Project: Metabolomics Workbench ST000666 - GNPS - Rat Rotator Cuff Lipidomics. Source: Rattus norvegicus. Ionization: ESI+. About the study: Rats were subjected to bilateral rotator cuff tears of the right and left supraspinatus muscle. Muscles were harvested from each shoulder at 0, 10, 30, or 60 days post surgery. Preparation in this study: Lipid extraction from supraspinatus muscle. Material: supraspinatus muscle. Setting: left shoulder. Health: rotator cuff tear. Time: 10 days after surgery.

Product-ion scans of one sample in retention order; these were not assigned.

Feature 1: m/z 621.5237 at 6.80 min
621.520 8
538.522 8
520.506 100
518.866 2
502.494 10
490.494 3
293.283 2
282.279 11
264.268 99
256.262 2
252.268 8

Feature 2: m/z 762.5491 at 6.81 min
762.557 100
756.585 9
744.527 2
728.549 2
621.521 12
577.516 3
508.278 3
385.272 46
378.276 21
293.283 2
280.299 1
186.077 1
185.075 4
184.073 15

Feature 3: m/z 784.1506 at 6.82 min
762.569 100
761.605 1
744.525 2
621.522 9
508.282 2
452.310 2
434.300 1
385.271 61
378.275 21
293.283 3
280.299 4
186.078 2
185.075 5
184.072 25

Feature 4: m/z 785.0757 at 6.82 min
783.567 16
762.588 68
762.548 100
761.599 6
744.522 4
621.526 19
452.319 3
385.273 64
378.273 23
293.290 5
280.297 3
186.078 2
185.077 8
184.072 75

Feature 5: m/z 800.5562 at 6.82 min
800.552 3
787.604 70
604.536 2
525.369 1
505.352 1
503.332 1
385.271 1
185.076 20
184.072 100
166.063 1

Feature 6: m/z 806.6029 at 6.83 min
806.599 100
800.596 11
800.487 1
787.601 24
786.621 1
748.586 1
659.552 1
651.526 1
552.350 1
525.375 1
416.289 1
385.274 2
185.076 2
184.072 33

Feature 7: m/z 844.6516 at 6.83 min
844.646 27
820.614 31
811.599 1
810.590 1
806.596 60
800.606 2
787.601 9
787.446 1
786.599 100
762.591 2
651.527 4
184.072 30

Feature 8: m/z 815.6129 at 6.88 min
815.619 61
813.612 100
812.606 4
772.495 3
674.518 6
187.080 1
186.077 6
185.077 8
184.073 25

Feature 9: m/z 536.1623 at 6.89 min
536.164 100
519.138 30
503.106 28
415.034 26
359.028 10
344.973 9
326.964 7
299.062 80
297.085 5
283.034 7
281.052 56
223.059 6
149.044 14
147.066 12

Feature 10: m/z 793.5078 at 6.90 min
791.047 1
789.610 3
652.536 100
651.534 17
650.478 1

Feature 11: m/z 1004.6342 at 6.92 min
1004.628 18
814.620 100
813.617 7
810.597 73
673.513 2
186.077 1
185.076 3
184.074 17

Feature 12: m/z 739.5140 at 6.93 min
721.536 8
632.529 18
615.497 15
598.526 50
597.486 12
485.282 7
484.280 7
429.371 23
379.279 53
378.276 57
362.275 100
361.272 90
337.273 15
335.256 8
